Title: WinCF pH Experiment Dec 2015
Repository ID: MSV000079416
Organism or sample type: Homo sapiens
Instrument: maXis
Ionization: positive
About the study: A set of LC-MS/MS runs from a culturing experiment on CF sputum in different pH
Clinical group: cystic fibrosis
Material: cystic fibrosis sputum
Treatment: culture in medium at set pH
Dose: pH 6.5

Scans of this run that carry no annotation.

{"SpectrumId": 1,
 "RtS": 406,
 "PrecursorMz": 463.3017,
 "x": [98.9851,142.0601,147.1130,181.1205,218.0973,280.9838,292.3026,293.2970,310.3134,391.2785,417.2442,419.1718,420.3285,463.3020],
 "int": [23,13,11,13,11,14,26,12,13,11,12,12,12,100]}

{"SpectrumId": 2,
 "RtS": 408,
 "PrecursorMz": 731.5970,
 "x": [124.9973,149.1332,184.0714,185.0712,265.2449,307.2906,308.3008,339.2849,340.2911,342.3047,392.2929,393.3008,421.2277,589.5503],
 "int": [8,7,100,7,6,7,7,32,8,6,14,6,7,6]}

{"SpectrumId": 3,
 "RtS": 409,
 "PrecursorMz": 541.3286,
 "x": [104.1080,133.0837,135.0876,138.0564,144.1148,146.9855,184.0713,242.2805,271.2270,365.1394,375.1475,463.3386,485.2084,485.2593],
 "int": [94,21,14,17,23,18,23,43,15,19,15,15,18,100]}

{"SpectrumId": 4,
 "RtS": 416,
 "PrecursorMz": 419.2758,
 "x": [108.0463,110.0724,124.9997,149.0199,156.0776,162.9906,184.0711,216.9777,260.9483,292.1291,293.1255,337.2035,361.2823,419.2766],
 "int": [20,14,10,17,20,14,14,11,10,13,15,14,13,100]}

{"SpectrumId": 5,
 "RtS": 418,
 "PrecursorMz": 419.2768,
 "x": [129.0901,130.1022,149.0216,162.9469,175.0346,180.9602,184.0722,247.1317,270.2860,281.3074,309.1754,321.3272,379.1662,419.2785],
 "int": [18,12,17,20,13,17,19,12,20,13,13,12,17,100]}

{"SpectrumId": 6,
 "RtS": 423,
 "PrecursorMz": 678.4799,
 "x": [133.0840,165.0923,169.0647,175.1011,184.0713,221.1424,247.2034,291.2292,309.1893,335.2552,349.1794,355.3852,397.2288,661.4482],
 "int": [100,20,21,31,35,26,27,58,20,21,20,21,23,22]}

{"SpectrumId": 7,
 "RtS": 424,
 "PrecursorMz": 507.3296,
 "x": [104.1081,119.0841,125.0064,155.0685,184.0715,282.0150,282.3222,341.3035,350.6795,364.2356,371.7595,461.2701,462.2607,507.3288],
 "int": [21,7,6,6,28,5,6,13,6,7,6,10,12,100]}

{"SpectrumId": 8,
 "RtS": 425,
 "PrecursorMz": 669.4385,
 "x": [126.0573,138.0532,168.0643,186.0761,204.0857,210.1252,265.2701,366.1400,366.2035,388.2473,389.2624,391.2094,415.2544,526.3029],
 "int": [17,24,67,30,100,18,16,69,16,17,18,17,16,15]}

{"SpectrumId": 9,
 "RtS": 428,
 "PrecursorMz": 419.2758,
 "x": [129.0897,130.0935,142.0581,171.0595,173.0835,287.2908,293.1332,333.1715,334.1824,339.2154,340.3044,347.2003,361.2561,419.2747],
 "int": [6,4,6,10,5,4,9,8,5,4,4,4,5,100]}

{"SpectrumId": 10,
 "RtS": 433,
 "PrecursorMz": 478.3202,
 "x": [95.0846,173.1211,199.1410,252.1480,267.2023,321.2278,339.3148,341.3029,343.2480,349.1772,350.2404,391.2063,434.2495,478.3202],
 "int": [4,5,5,7,5,5,6,9,5,4,5,5,5,100]}

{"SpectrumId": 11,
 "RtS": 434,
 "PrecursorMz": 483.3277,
 "x": [125.0619,143.0882,168.0892,175.1225,239.1628,308.2256,310.3072,341.3032,342.3061,421.2590,422.3148,423.3063,423.3628,480.3279],
 "int": [13,14,18,15,15,14,15,100,22,14,13,47,18,14]}

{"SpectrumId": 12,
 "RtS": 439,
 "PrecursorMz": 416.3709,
 "x": [95.0894,116.0759,119.0869,129.0885,133.0621,184.0737,185.0993,187.0979,202.1426,264.2672,307.2284,337.2052,339.2159,341.2290],
 "int": [12,15,16,100,12,36,11,11,11,15,11,14,16,12]}

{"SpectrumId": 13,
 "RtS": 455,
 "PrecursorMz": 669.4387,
 "x": [138.0538,168.0633,169.0671,177.1073,186.0740,204.0847,205.0876,241.1929,262.1570,264.2688,366.1387,367.1410,630.6235,638.3072],
 "int": [74,61,17,12,29,100,20,12,12,16,16,12,13,13]}

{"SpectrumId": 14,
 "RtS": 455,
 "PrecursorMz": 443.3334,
 "x": [130.1432,149.0970,157.9757,185.1533,188.0344,188.0698,190.9651,209.1177,264.2630,403.7933,404.2608,405.3327,422.2183,443.3338],
 "int": [10,10,10,15,9,13,9,11,9,12,9,9,10,100]}

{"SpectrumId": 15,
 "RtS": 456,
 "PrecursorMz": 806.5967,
 "x": [119.0835,146.9807,184.0719,185.0732,271.2434,274.0911,287.2838,361.2771,363.2832,446.3371,551.4988,605.5477,668.6143,804.5596],
 "int": [7,6,100,9,7,6,6,13,12,13,6,11,6,9]}

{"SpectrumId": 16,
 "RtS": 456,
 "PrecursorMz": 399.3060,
 "x": [132.1030,136.9329,166.0594,184.0708,264.2676,281.7679,310.3162,313.2063,319.2071,337.2026,343.2120,359.1920,384.3456,399.3067],
 "int": [12,21,12,26,12,13,12,13,13,31,14,28,16,100]}

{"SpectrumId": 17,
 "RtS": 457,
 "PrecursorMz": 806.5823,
 "x": [109.1006,184.0719,185.0739,204.0856,337.2736,339.2845,359.2635,361.2719,362.2762,446.3358,605.5437,619.5674,665.5881,667.6101],
 "int": [10,100,15,10,13,8,8,21,8,9,10,7,10,8]}

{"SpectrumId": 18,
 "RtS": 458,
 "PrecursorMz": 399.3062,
 "x": [108.0876,125.0001,140.1430,179.1811,184.0486,184.0739,184.1052,264.2659,310.3336,319.1952,321.2061,331.2199,339.2194,399.3079],
 "int": [13,24,14,13,16,29,15,43,14,14,17,18,15,100]}

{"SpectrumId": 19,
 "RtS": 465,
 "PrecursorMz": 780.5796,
 "x": [123.1190,146.9813,184.0721,185.0764,330.2821,337.2701,361.2713,362.2751,389.3041,390.3051,392.2879,597.4919,641.5850,721.4830],
 "int": [7,6,100,16,7,14,19,6,22,6,8,6,6,10]}

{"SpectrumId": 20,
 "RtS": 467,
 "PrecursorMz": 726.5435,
 "x": [133.0987,184.0706,185.0769,257.2268,306.2776,307.2942,337.2748,338.2734,339.2851,392.2937,398.3628,461.3039,585.5139,587.5300],
 "int": [15,100,27,11,11,14,35,24,94,16,12,12,35,17]}

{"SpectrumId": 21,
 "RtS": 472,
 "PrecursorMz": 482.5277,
 "x": [95.0893,125.0018,141.1095,225.0452,254.2850,258.2760,264.2694,272.2560,299.0016,319.3171,451.4347,464.5117,464.5546,482.5296],
 "int": [18,12,12,14,20,29,13,12,16,13,12,25,15,100]}

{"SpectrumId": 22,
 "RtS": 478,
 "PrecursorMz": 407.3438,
 "x": [109.1020,133.0804,184.0724,185.0723,195.1215,206.1501,221.1763,225.0989,250.1753,264.2666,265.2648,361.2330,405.2938,407.3411],
 "int": [10,7,100,12,16,6,8,7,14,31,14,7,7,35]}

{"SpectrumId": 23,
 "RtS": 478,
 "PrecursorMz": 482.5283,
 "x": [103.1260,104.1094,151.1502,165.1308,196.2063,228.1954,254.2820,257.1747,258.2782,339.2768,451.4348,464.5166,465.5247,482.5307],
 "int": [18,14,18,18,16,18,29,17,16,20,15,25,15,100]}

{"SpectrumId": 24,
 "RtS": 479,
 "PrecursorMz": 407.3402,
 "x": [178.1174,179.1267,184.0717,185.0775,195.1186,206.1447,222.1826,250.1759,262.2542,264.2693,265.2671,318.3126,337.2031,407.3398],
 "int": [8,9,100,7,14,6,6,11,9,41,7,8,8,88]}

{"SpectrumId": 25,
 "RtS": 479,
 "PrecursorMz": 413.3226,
 "x": [107.0897,109.1026,111.0903,121.0989,132.0664,163.0148,184.0714,192.9619,231.0792,295.1956,317.2212,319.2105,331.2086,413.3210],
 "int": [13,22,12,12,13,13,20,12,12,12,12,13,15,100]}

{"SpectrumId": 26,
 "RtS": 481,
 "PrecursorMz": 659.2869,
 "x": [109.1009,132.1030,133.0483,184.0703,186.0779,264.2682,280.2750,284.2661,327.2350,370.3195,404.8246,502.4897,520.4994,659.2873],
 "int": [23,18,15,22,17,42,17,16,23,15,15,20,15,100]}

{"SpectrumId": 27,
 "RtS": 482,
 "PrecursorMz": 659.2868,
 "x": [168.0815,178.1184,184.0703,222.1501,264.2665,267.1228,308.1978,323.1867,353.1444,440.3116,501.4966,520.5026,617.4272,659.2875],
 "int": [14,15,35,15,18,13,18,17,18,15,14,18,17,100]}

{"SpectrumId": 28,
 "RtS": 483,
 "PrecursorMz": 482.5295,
 "x": [109.1007,121.0816,139.1096,184.0515,184.0812,212.1732,254.2829,255.2853,256.2874,286.3212,339.2820,464.5246,479.2370,482.5268],
 "int": [20,12,12,12,13,13,41,17,12,13,12,25,16,100]}

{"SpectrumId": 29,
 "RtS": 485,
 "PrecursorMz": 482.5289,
 "x": [104.1035,163.1140,189.0582,195.1054,254.2421,254.2819,258.2770,342.3023,442.3123,464.5119,464.5351,465.5235,480.4190,482.5279],
 "int": [13,14,15,15,21,44,21,15,13,16,15,13,14,100]}

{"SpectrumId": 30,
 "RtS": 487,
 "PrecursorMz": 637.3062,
 "x": [147.0458,181.0326,286.2370,338.0248,393.0848,413.0455,524.7853,525.1754,526.1843,581.2421,582.2487,583.2445,604.6366,637.3071],
 "int": [11,11,12,12,23,11,13,37,20,100,30,12,12,48]}

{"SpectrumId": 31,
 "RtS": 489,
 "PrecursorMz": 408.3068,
 "x": [122.0634,136.0713,140.1430,145.1021,163.1163,179.1204,184.0718,186.0714,250.1765,264.2655,265.2693,266.1703,267.1697,373.3593],
 "int": [6,7,6,7,7,6,100,7,17,34,8,8,7,6]}

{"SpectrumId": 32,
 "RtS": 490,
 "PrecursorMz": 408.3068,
 "x": [94.0783,124.9989,149.0193,178.1152,184.0712,185.0777,197.2073,206.1115,250.1766,263.2558,264.2670,265.2752,266.1724,339.2194],
 "int": [11,15,11,13,100,18,12,11,43,15,42,46,14,13]}

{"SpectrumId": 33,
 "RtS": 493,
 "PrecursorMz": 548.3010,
 "x": [107.0837,111.0466,117.0732,118.0841,119.0858,120.0914,133.0674,135.0800,219.2004,237.1569,263.1256,264.1260,374.3813,409.3690],
 "int": [6,8,9,8,100,7,14,5,4,6,13,7,4,6]}

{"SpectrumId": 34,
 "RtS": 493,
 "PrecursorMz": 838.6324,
 "x": [98.9920,146.9814,184.0713,185.0732,361.2694,362.2859,555.2677,653.5376,655.5672,775.5187,777.5372,834.5950,836.6206,838.6313],
 "int": [7,9,100,9,12,7,7,7,11,7,12,10,14,11]}

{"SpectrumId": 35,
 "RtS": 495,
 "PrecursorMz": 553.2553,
 "x": [166.0955,172.9593,175.1570,225.0487,226.1475,237.1079,254.3026,270.2104,277.0599,277.2089,416.3061,419.3199,550.4953,553.2576],
 "int": [21,15,13,18,14,14,15,14,12,15,16,13,17,100]}

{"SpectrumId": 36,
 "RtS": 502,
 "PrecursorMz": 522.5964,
 "x": [102.0590,104.1095,135.0483,137.1331,162.9996,184.0695,211.1001,254.2419,261.0542,268.2984,375.2862,491.4420,520.6310,522.5936],
 "int": [7,8,9,6,9,9,7,15,10,7,7,7,8,100]}

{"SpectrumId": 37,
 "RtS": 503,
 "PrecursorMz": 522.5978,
 "x": [124.9983,145.1070,177.0958,184.0704,240.1045,244.2530,254.2460,266.1727,266.2835,271.3189,295.1186,372.2695,506.4102,522.5995],
 "int": [8,5,6,8,5,5,9,5,5,5,5,5,5,100]}

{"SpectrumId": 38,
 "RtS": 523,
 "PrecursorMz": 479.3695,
 "x": [95.0836,123.1244,240.2679,241.1345,254.2819,258.2731,286.3030,311.2872,417.3006,419.3098,419.3531,421.3450,464.5184,477.3887],
 "int": [22,30,28,25,100,39,23,26,62,36,76,22,53,37]}

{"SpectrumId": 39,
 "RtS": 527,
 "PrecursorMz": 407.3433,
 "x": [94.0243,111.1156,133.0988,184.0722,184.1081,185.0740,208.2132,264.2677,265.2701,323.3547,343.1927,345.2729,405.2910,405.4329],
 "int": [6,6,7,100,6,10,6,67,13,7,6,7,10,6]}

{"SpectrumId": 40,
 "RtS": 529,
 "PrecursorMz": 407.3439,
 "x": [124.9986,133.0920,184.0723,185.0750,227.1438,235.1343,251.2272,264.2656,265.2678,267.3226,307.1588,333.2853,383.3238,405.2944],
 "int": [6,6,100,9,6,6,7,48,10,7,6,6,6,16]}

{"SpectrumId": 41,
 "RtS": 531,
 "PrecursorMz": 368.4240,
 "x": [105.0670,107.0919,118.0762,121.0999,128.1058,157.0991,159.1193,184.0716,186.9403,191.1796,205.1958,215.1770,350.2070,368.4251],
 "int": [12,12,14,16,40,11,25,26,12,12,12,17,13,100]}

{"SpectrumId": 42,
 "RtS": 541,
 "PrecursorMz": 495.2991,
 "x": [98.9898,121.0968,165.1614,184.0730,242.2561,254.2540,255.2433,270.2229,270.2785,492.4066,492.5134,493.4017,493.4535,495.2977],
 "int": [17,23,15,24,18,20,17,17,24,17,15,15,17,100]}

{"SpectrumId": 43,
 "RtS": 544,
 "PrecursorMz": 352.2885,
 "x": [104.1092,105.0712,109.1025,124.0902,124.9995,184.0720,185.0762,233.2240,264.2670,265.2701,282.0920,294.3079,312.3216,350.1817],
 "int": [4,5,4,5,6,100,9,4,71,14,4,4,5,5]}

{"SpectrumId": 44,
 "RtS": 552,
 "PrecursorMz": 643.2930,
 "x": [125.1354,146.1169,164.1617,197.0790,279.2113,286.3038,302.1037,329.1899,335.2844,339.2747,521.5210,617.4623,623.3287,643.2897],
 "int": [7,7,10,7,7,7,7,7,6,6,7,8,8,100]}

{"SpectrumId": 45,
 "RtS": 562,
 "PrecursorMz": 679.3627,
 "x": [149.0255,184.0751,267.1925,271.2087,279.1072,286.3125,509.1854,536.5029,537.5093,538.5189,565.2512,621.3235,643.2899,677.4206],
 "int": [19,17,17,19,26,17,16,100,36,54,54,20,23,16]}

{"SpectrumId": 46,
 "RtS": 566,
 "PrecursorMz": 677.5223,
 "x": [149.0324,163.0605,163.1442,177.1142,184.0724,185.0748,264.2645,313.2726,536.5013,537.5015,538.5106,539.5279,621.4641,647.5462],
 "int": [11,11,12,11,18,14,13,13,100,36,37,14,19,10]}

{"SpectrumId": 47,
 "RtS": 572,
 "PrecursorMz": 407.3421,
 "x": [95.0816,112.0857,125.0008,136.0829,138.0615,151.0768,184.0717,186.0795,207.1355,226.1290,251.1591,264.2684,368.3786,405.3343],
 "int": [10,9,9,9,24,10,100,10,12,10,10,31,10,13]}

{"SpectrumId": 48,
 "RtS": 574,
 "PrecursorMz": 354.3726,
 "x": [100.0777,124.9998,166.0620,172.1313,184.0728,185.0738,222.1147,252.2775,264.2672,265.2674,266.2772,270.2755,284.2937,354.3708],
 "int": [8,36,9,10,100,22,9,11,58,21,10,9,33,67]}

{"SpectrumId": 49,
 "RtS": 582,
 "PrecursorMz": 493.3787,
 "x": [123.1177,125.0842,197.1236,270.2558,280.2933,405.3242,406.3348,433.3177,434.3242,435.3257,451.3276,452.3359,477.4864,493.3824],
 "int": [21,15,20,15,14,100,18,99,34,16,64,19,22,18]}

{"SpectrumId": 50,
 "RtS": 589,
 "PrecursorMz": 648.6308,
 "x": [164.8400,252.2676,254.2424,262.2464,264.2667,265.2727,282.2780,367.3805,585.5173,588.4623,589.4821,616.6136,645.5864,646.6215],
 "int": [9,13,9,12,100,18,25,9,11,10,17,9,9,15]}

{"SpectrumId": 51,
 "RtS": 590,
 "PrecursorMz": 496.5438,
 "x": [125.0910,137.1426,149.1336,151.1452,175.1456,240.2095,254.2837,272.2889,438.5245,462.4883,479.5283,494.3291,494.5665,496.5480],
 "int": [11,12,12,12,15,12,28,14,12,16,12,13,100,66]}

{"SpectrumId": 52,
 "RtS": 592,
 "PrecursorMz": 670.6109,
 "x": [111.1134,115.0772,141.1287,163.0938,204.0879,311.2968,312.2879,415.3712,538.5875,614.5105,667.3442,667.6058,668.6140,670.6145],
 "int": [13,13,15,14,14,22,23,13,13,18,14,14,15,100]}

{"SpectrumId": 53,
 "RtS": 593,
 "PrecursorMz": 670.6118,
 "x": [114.0623,124.0994,125.1289,157.1028,166.0991,177.1623,215.0703,264.2669,386.1474,515.5419,667.3805,667.6094,668.6018,670.6124],
 "int": [12,13,13,14,16,12,12,24,13,13,16,17,27,100]}

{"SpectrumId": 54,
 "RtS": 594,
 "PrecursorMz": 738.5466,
 "x": [146.9820,184.0718,185.0741,537.5188,597.4899,599.5049,601.5236,681.4808,683.4999,695.4675,735.5413,735.5870,736.5507,738.5466],
 "int": [5,100,12,10,4,7,6,5,15,6,9,4,8,12]}

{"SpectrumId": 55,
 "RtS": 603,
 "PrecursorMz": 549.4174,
 "x": [254.2878,267.1533,282.2778,322.1960,487.3750,487.4229,488.3768,489.3912,490.3936,492.5456,493.5508,508.5426,547.4020,549.4111],
 "int": [31,24,100,39,56,18,26,52,19,61,19,31,37,44]}

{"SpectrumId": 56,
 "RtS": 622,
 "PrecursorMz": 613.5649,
 "x": [132.0987,183.0660,286.3047,308.2816,325.3198,353.3523,400.3621,480.5110,481.5194,482.5245,555.5095,610.5493,611.6295,613.5627],
 "int": [9,9,9,8,10,8,8,14,12,9,9,10,10,100]}

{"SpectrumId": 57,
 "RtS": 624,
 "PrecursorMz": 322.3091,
 "x": [113.0582,130.0663,149.0992,154.9796,158.1434,181.1078,192.8519,213.1068,242.1544,254.1345,266.2903,311.0245,320.1851,322.3109],
 "int": [12,10,17,15,10,12,11,10,11,10,11,12,12,100]}

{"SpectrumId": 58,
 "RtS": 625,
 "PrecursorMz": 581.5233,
 "x": [102.0678,123.1165,165.1242,249.1812,277.1754,282.3135,296.3307,463.4145,480.5146,519.4731,520.4841,520.5773,521.5821,560.5594],
 "int": [20,19,26,23,18,36,21,24,26,48,28,100,25,18]}

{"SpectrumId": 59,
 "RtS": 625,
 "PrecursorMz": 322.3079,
 "x": [95.0854,96.0434,111.9994,136.0619,201.0896,213.1034,215.0609,219.1263,229.1281,279.1145,288.0591,320.1666,320.2413,322.3088],
 "int": [20,13,11,13,12,11,11,12,11,15,12,13,12,100]}

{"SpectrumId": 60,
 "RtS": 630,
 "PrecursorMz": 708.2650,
 "x": [111.1137,144.1152,165.9343,184.0709,185.0791,565.5473,667.2380,668.2458,669.2341,670.2332,685.2629,705.5302,705.5493,706.5386],
 "int": [9,9,9,36,14,9,77,25,29,12,12,13,10,100]}

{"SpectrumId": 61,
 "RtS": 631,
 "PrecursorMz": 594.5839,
 "x": [252.2619,264.2681,265.2691,282.2786,310.3098,311.2997,327.3367,480.5149,494.5549,531.4373,531.4680,538.5878,591.4656,592.4538],
 "int": [21,100,18,23,44,14,13,28,13,18,17,15,19,18]}

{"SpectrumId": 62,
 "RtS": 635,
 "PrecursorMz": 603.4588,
 "x": [124.0869,125.0856,264.2694,282.2823,284.2918,483.4212,543.4396,544.4473,545.4541,600.4843,601.4512,601.5183,601.5784,603.4557],
 "int": [36,19,19,15,17,23,53,30,14,19,15,25,23,100]}

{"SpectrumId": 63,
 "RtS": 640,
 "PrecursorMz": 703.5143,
 "x": [184.0715,185.0750,313.2743,339.2882,340.2898,364.2639,466.5323,643.4889,644.5258,645.5309,646.5402,700.6037,701.5628,703.5163],
 "int": [100,11,7,10,7,9,9,9,8,6,6,6,8,28]}

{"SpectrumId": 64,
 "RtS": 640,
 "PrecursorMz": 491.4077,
 "x": [98.9860,123.1267,125.0909,196.2066,207.1432,210.1801,251.2305,266.2888,268.2965,271.3322,283.3087,322.3407,428.8909,489.3789],
 "int": [52,57,52,58,63,51,62,54,55,55,51,76,64,100]}

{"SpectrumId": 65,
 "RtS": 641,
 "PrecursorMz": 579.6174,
 "x": [130.1627,137.1316,254.2846,282.3169,284.2976,480.5102,516.4490,517.4197,518.4243,520.5811,521.5834,522.5944,576.4872,577.4393],
 "int": [20,30,24,29,24,30,21,29,48,100,32,35,24,76]}

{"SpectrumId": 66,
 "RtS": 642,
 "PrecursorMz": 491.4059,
 "x": [97.1003,111.1176,112.1257,227.2664,254.2468,255.2539,277.2777,280.2915,350.3889,423.4281,444.3543,474.4659,489.5136,491.4005],
 "int": [52,49,59,73,100,55,50,49,55,48,53,65,59,65]}

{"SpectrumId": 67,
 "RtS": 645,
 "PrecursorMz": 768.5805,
 "x": [164.0081,184.0723,341.3055,466.5330,480.5105,481.5211,563.5489,627.5316,707.4829,709.5152,710.5187,725.4913,766.5389,768.5771],
 "int": [40,100,11,10,13,10,9,13,10,24,10,11,18,20]}

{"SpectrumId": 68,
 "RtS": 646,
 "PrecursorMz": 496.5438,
 "x": [240.2683,243.2521,252.2679,254.2811,268.2987,272.2908,282.3112,378.4131,422.3936,422.4330,478.5309,493.5516,494.5638,496.5428],
 "int": [15,10,12,28,25,21,14,19,41,10,22,34,93,100]}

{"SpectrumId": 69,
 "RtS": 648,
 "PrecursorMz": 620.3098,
 "x": [308.2933,315.0563,316.0576,325.3121,333.0652,335.0633,336.0653,336.3272,521.2224,522.2248,523.2217,524.2222,617.4917,617.5638],
 "int": [10,17,12,15,40,29,13,13,100,29,61,16,10,14]}

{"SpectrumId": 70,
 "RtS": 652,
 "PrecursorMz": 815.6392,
 "x": [184.0715,185.0756,186.0797,207.9975,264.2682,555.5270,616.6035,617.6052,628.5308,634.6254,813.5283,813.6094,813.6841,815.6437],
 "int": [100,11,3,11,7,3,4,3,4,3,3,3,3,5]}

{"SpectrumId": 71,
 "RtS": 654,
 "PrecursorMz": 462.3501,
 "x": [96.0884,107.0857,111.0800,111.1156,125.1336,148.9830,159.1146,164.1540,242.2827,271.1585,418.2535,420.3336,459.4704,462.3504],
 "int": [20,20,19,19,22,24,18,21,33,19,22,20,29,100]}

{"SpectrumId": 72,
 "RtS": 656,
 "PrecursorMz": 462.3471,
 "x": [111.1130,113.0578,127.0323,139.1116,147.1146,159.1143,206.1955,239.1593,270.3075,361.2779,393.2133,404.3042,415.3311,462.3472],
 "int": [12,13,15,15,16,19,15,12,13,16,13,12,12,100]}

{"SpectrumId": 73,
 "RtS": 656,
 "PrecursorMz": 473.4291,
 "x": [123.0844,125.1328,141.0833,191.1407,257.2488,363.1771,391.3392,393.4047,407.2996,470.4273,471.2554,471.3862,471.4032,473.4303],
 "int": [17,22,16,20,16,16,17,17,16,27,17,29,17,100]}

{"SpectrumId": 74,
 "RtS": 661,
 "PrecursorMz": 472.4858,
 "x": [109.1008,165.1438,177.1066,193.0148,199.1721,425.3291,427.2935,469.3237,469.5302,470.3147,470.4437,470.5127,470.5436,472.4882],
 "int": [22,13,12,17,15,12,13,13,16,16,12,12,12,100]}

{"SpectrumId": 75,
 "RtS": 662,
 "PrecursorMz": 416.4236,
 "x": [106.0679,107.0858,130.1570,153.1316,163.0506,205.1926,258.2870,279.2381,291.1518,329.2118,357.2624,414.4128,414.4492,416.4236],
 "int": [11,11,12,10,11,9,12,14,9,9,12,9,11,100]}

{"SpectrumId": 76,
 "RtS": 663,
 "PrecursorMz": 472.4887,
 "x": [110.0622,137.1342,169.1040,280.2984,347.1933,393.4159,429.3303,436.3545,451.4951,469.5195,470.3147,470.3780,470.5166,472.4873],
 "int": [10,16,11,13,11,10,10,10,11,12,12,11,23,100]}

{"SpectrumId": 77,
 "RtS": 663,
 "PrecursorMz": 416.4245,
 "x": [119.0821,121.0774,134.0341,210.0938,218.1276,238.1591,301.1788,319.1653,336.2684,357.2213,368.3338,371.2505,403.8063,416.4252],
 "int": [8,7,8,7,7,7,7,9,7,7,7,7,9,100]}

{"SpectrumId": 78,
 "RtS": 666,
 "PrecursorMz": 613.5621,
 "x": [226.9523,241.0906,270.3117,311.2904,325.3206,328.9377,336.3226,353.3530,355.0693,357.0678,402.9864,557.4844,611.6472,613.5618],
 "int": [22,19,18,16,19,15,16,23,49,23,15,16,18,100]}

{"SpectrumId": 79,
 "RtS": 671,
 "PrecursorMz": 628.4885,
 "x": [111.0759,129.0916,166.1390,357.1384,485.7130,509.4213,510.5584,511.4333,560.5013,560.8605,561.5042,562.5075,571.4662,622.5957],
 "int": [8,7,8,8,7,7,8,9,100,9,28,17,14,8]}

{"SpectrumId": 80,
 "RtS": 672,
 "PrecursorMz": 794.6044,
 "x": [146.9790,164.0064,184.0715,247.2042,605.5324,607.5671,734.5063,735.5243,736.5302,737.5441,790.6633,791.6155,792.5854,794.6017],
 "int": [14,15,100,13,13,17,15,32,16,16,14,27,16,24]}

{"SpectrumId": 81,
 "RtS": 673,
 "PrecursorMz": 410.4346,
 "x": [146.0569,158.1549,165.0315,182.1902,219.1356,252.2683,277.2220,280.2988,281.3005,325.2096,327.1806,338.1116,408.4250,410.4352],
 "int": [12,74,13,11,11,12,12,22,19,11,12,13,14,100]}

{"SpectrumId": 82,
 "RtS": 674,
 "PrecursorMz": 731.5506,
 "x": [166.0994,184.0710,265.2476,307.2942,313.2786,339.2881,340.2932,392.2907,462.2870,590.5759,591.5663,671.5306,729.6160,731.5427],
 "int": [9,30,7,13,11,100,35,21,8,8,9,7,18,46]}

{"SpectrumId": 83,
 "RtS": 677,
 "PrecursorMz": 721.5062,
 "x": [164.0084,184.0724,184.1009,185.0714,551.3262,579.5322,607.3889,608.3850,663.4539,664.4556,685.4380,717.5251,718.5214,719.5410],
 "int": [11,100,6,10,12,7,15,10,9,14,22,9,7,10]}

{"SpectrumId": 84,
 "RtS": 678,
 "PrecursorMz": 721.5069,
 "x": [184.0715,185.0758,186.0741,361.2686,495.2631,551.3242,552.3281,607.3889,608.3918,663.4515,664.4548,685.4337,719.5279,719.5668],
 "int": [100,16,9,13,15,42,23,91,50,99,36,84,14,18]}

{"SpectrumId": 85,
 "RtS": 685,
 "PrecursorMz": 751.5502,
 "x": [164.0072,184.0729,185.0724,299.1877,361.2696,392.2939,607.3920,608.3929,663.4460,664.4583,685.4365,686.4402,709.5126,748.5715],
 "int": [49,100,17,14,30,17,39,17,22,17,57,25,14,15]}

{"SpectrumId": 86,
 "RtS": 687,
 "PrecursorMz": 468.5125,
 "x": [137.1332,196.2065,216.2611,222.2184,244.2593,254.2829,255.2796,259.2781,268.3008,285.0948,329.2151,408.2198,466.5349,468.5132],
 "int": [12,14,13,13,13,33,13,12,13,12,13,12,100,46]}

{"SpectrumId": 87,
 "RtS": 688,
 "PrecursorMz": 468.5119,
 "x": [97.1042,141.1261,165.0900,214.2165,240.2666,244.2591,255.2945,269.2599,316.1566,408.7178,450.4976,451.5081,466.5335,468.5119],
 "int": [8,9,8,9,23,25,20,10,11,11,22,9,78,100]}

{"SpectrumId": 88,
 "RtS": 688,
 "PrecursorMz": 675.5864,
 "x": [138.1009,140.1478,144.0886,166.0979,264.2599,292.2988,335.9579,607.3867,615.5654,672.6202,673.5330,673.5646,673.6227,675.5909],
 "int": [15,15,18,15,17,25,16,18,17,29,51,44,41,100]}

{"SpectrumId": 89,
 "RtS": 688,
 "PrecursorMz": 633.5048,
 "x": [97.0984,98.0684,264.2654,268.2981,270.3211,286.3098,368.3882,571.4742,572.4998,573.4831,574.4859,618.6553,631.4901,633.5084],
 "int": [17,14,30,23,17,21,16,68,20,38,27,19,100,97]}

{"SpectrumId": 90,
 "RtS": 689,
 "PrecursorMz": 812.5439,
 "x": [148.0869,150.1003,151.0879,151.1234,152.0811,184.0723,207.9972,338.2662,605.5587,616.6025,634.6097,742.5764,796.6544,812.5380],
 "int": [21,40,21,19,18,100,50,13,9,22,9,11,11,10]}

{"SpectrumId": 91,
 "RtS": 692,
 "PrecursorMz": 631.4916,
 "x": [264.2669,268.2989,307.2914,325.3133,494.5541,561.5026,571.4686,572.4800,573.4841,574.4847,616.6189,629.5446,629.6096,631.4908],
 "int": [40,31,18,18,17,22,37,24,37,18,20,18,20,100]}
